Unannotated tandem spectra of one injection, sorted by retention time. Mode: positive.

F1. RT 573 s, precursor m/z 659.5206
[659.522 <100> / 308.262 <3> / 93.069 <3> / 331.273 <2> / 239.235 <2> / 309.266 <2> / 329.145 <2> / 625.571 <2> / 161.133 <2> / 191.186 <2> / 305.136 <2> / 351.259 <2> / 614.342 <2> / 497.181 <2> / 657.431 <2> / 151.146 <1> / 438.717 <1> / 353.269 <1> / 487.305 <1> / 264.265 <1> / 285.156 <1> / 158.082 <1> / 642.514 <1> / 259.195 <1> / 306.183 <1> / 483.341 <1> / 105.046 <1> / 339.142 <1> / 640.427 <1> / 95.085 <1> / 177.160 <1> / 203.140 <1> / 133.097 <1> / 301.195 <1> / 642.142 <1> / 81.071 <1>]

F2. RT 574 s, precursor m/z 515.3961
[350.258 <100> / 350.760 <48> / 112.027 <26> / 515.396 <19> / 231.145 <18> / 331.214 <14> / 223.049 <10> / 387.245 <6> / 313.205 <5> / 351.265 <5> / 131.003 <5> / 121.032 <5>]

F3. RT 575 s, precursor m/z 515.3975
[350.259 <100> / 350.760 <43> / 112.028 <20> / 231.143 <20> / 515.398 <18> / 331.216 <14> / 223.048 <12> / 142.025 <6> / 313.204 <6> / 387.241 <5> / 351.260 <5> / 121.033 <5> / 130.999 <4>]

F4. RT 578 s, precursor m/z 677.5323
[353.267 <100> / 350.259 <74> / 347.256 <69> / 515.398 <41> / 350.761 <26> / 515.900 <23> / 348.259 <16> / 331.215 <9> / 349.268 <9> / 516.399 <7> / 231.144 <7> / 313.204 <7> / 387.243 <6> / 351.261 <6> / 307.265 <4>]

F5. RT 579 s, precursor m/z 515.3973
[350.259 <100> / 350.761 <39> / 515.397 <27> / 331.217 <21> / 231.142 <18> / 351.261 <13> / 387.243 <12> / 313.206 <10> / 223.049 <9> / 112.027 <6> / 240.149 <5> / 295.197 <4> / 359.261 <4> / 359.766 <4> / 313.276 <4>]

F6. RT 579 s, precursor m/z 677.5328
[353.267 <100> / 350.259 <95> / 515.398 <78> / 515.899 <44> / 350.761 <43> / 347.256 <25> / 516.400 <20> / 331.216 <18> / 313.206 <12> / 231.142 <11> / 351.265 <9> / 387.241 <8> / 223.050 <6> / 295.195 <6> / 112.028 <5> / 516.904 <4>]

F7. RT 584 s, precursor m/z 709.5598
[353.266 <100> / 379.282 <79> / 354.269 <21> / 380.286 <18> / 363.266 <7> / 541.414 <4> / 528.407 <4>]

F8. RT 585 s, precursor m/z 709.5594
[353.266 <100> / 379.282 <70> / 354.269 <21> / 380.288 <16> / 184.074 <6> / 363.267 <6>]

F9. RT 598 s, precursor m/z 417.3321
[339.289 <100> / 357.303 <92> / 265.250 <72> / 415.298 <29> / 171.138 <26> / 358.302 <24> / 121.100 <23> / 247.247 <21> / 345.192 <20> / 357.259 <20> / 147.115 <20> / 415.329 <19> / 240.280 <18> / 151.110 <17> / 159.106 <17> / 348.199 <17> / 108.087 <15> / 393.196 <15> / 398.185 <15> / 143.102 <14> / 327.217 <13> / 266.259 <13> / 371.193 <13> / 149.131 <12> / 123.118 <12> / 131.074 <12> / 172.144 <12> / 227.196 <12> / 283.257 <12> / 283.275 <12> / 135.119 <11> / 179.143 <11> / 183.182 <11> / 201.168 <11> / 245.229 <11> / 255.211 <11>]

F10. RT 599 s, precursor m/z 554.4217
[376.274 <100> / 376.776 <45> / 339.221 <27> / 554.420 <22> / 357.233 <12> / 377.280 <12> / 244.152 <11> / 321.213 <6> / 223.051 <5>]

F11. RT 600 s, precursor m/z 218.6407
[207.132 <100> / 131.001 <27> / 149.011 <24> / 167.022 <23> / 217.105 <18> / 112.988 <16> / 217.135 <10> / 97.098 <8> / 81.068 <8> / 117.065 <8> / 135.118 <7> / 122.104 <6> / 198.127 <6> / 116.973 <6> / 123.114 <6> / 118.994 <5> / 121.101 <5> / 216.138 <5> / 149.131 <5> / 205.190 <4> / 95.081 <4>]

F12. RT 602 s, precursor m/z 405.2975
[405.298 <100> / 171.137 <66> / 172.139 <9> / 385.766 <4> / 403.285 <4> / 267.069 <3> / 386.252 <3> / 171.107 <3>]

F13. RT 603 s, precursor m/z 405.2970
[405.296 <100> / 171.138 <48> / 172.142 <4> / 155.010 <3> / 249.258 <3> / 386.251 <3> / 403.273 <2>]

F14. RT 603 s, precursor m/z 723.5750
[379.282 <100> / 367.281 <23> / 380.286 <17> / 368.284 <5> / 370.274 <4>]

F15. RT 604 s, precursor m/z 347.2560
[347.257 <100> / 345.241 <58> / 327.288 <26> / 253.252 <17> / 95.083 <8> / 328.295 <6> / 83.083 <5> / 109.099 <4> / 254.258 <4> / 235.240 <3> / 81.068 <3> / 303.221 <3>]

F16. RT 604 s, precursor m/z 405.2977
[405.297 <100> / 171.137 <40> / 403.285 <7> / 172.139 <7> / 123.093 <2> / 336.730 <2> / 402.792 <2> / 189.091 <2> / 403.353 <2> / 142.076 <2> / 259.145 <2> / 224.138 <2> / 295.145 <2> / 385.258 <2> / 357.264 <2> / 163.016 <2> / 349.231 <2>]

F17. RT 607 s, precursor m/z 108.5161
[87.002 <100> / 96.010 <100> / 86.987 <41>]

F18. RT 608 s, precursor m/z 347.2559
[347.256 <100> / 345.239 <15>]

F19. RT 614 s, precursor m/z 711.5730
[367.282 <100> / 368.286 <16> / 184.074 <11> / 369.288 <4>]

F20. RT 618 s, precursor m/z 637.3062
[637.303 <100> / 581.244 <56> / 337.024 <23> / 393.089 <21> / 582.240 <18> / 525.185 <14> / 635.485 <8> / 147.115 <8> / 634.407 <7> / 634.470 <6> / 526.193 <6> / 239.049 <5> / 163.015 <4> / 394.091 <4> / 277.214 <4> / 149.092 <4> / 260.992 <4> / 259.189 <4> / 383.053 <4> / 119.085 <3> / 356.267 <3> / 538.520 <3> / 495.298 <3> / 534.164 <3> / 223.131 <3> / 342.773 <3> / 400.292 <3> / 469.120 <3> / 587.427 <3> / 634.341 <3> / 221.194 <3> / 330.261 <3> / 399.340 <3> / 501.470 <3> / 131.081 <3> / 141.069 <3>]

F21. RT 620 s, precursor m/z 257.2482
[257.250 <100> / 133.101 <10> / 145.131 <9> / 211.217 <9> / 75.041 <8> / 89.060 <7> / 79.050 <7> / 129.120 <7> / 234.936 <7> / 85.089 <6> / 164.153 <6> / 190.000 <6> / 117.091 <6> / 163.145 <6> / 81.068 <5> / 221.157 <4> / 139.111 <4> / 136.108 <3>]

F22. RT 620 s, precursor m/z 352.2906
[352.290 <100> / 350.264 <8> / 83.085 <5> / 171.068 <4> / 86.092 <4> / 221.151 <3> / 203.024 <3> / 246.105 <3> / 332.191 <3> / 164.141 <3> / 280.258 <3> / 200.156 <3> / 278.220 <3> / 278.256 <3> / 109.099 <3> / 137.004 <3> / 202.126 <3> / 291.160 <3> / 244.215 <3> / 313.210 <3> / 322.819 <3> / 335.269 <2> / 192.149 <2> / 195.016 <2> / 96.055 <2> / 111.113 <2> / 304.239 <2> / 333.060 <2>]

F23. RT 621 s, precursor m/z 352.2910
[352.290 <100> / 305.250 <5> / 121.100 <4> / 107.084 <4> / 231.209 <4> / 332.265 <4> / 350.262 <4> / 195.924 <3> / 349.197 <3> / 307.891 <3> / 335.315 <3> / 350.301 <3> / 181.105 <3> / 308.902 <3> / 195.880 <2> / 165.129 <2>]

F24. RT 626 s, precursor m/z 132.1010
[86.093 <100> / 132.099 <87> / 121.965 <61> / 110.013 <9> / 88.093 <6>]

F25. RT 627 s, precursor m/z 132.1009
[132.099 <100> / 86.094 <91> / 121.965 <34> / 123.963 <15> / 116.040 <4> / 85.943 <4> / 115.963 <4> / 113.961 <4>]

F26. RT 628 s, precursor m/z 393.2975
[393.297 <100> / 391.282 <95> / 351.285 <15> / 209.084 <5> / 265.247 <5>]

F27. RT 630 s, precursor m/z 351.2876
[351.288 <100> / 349.271 <40>]

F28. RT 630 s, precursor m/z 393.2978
[393.298 <100> / 391.280 <40> / 132.102 <4> / 351.289 <4> / 299.258 <2> / 311.294 <2> / 189.010 <2> / 223.135 <2> / 143.090 <2>]

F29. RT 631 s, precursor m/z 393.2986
[393.299 <100> / 391.283 <25> / 86.094 <14> / 132.100 <11> / 378.339 <3> / 350.344 <2> / 391.233 <2> / 351.288 <2> / 223.116 <2> / 375.281 <1> / 109.102 <1> / 99.082 <1> / 376.337 <1> / 312.114 <1>]

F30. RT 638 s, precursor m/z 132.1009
[132.101 <100> / 86.094 <85> / 121.965 <47> / 123.964 <18> / 106.011 <7> / 116.973 <5>]

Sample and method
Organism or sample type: Mus musculus
Mass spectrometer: maXis
Preparation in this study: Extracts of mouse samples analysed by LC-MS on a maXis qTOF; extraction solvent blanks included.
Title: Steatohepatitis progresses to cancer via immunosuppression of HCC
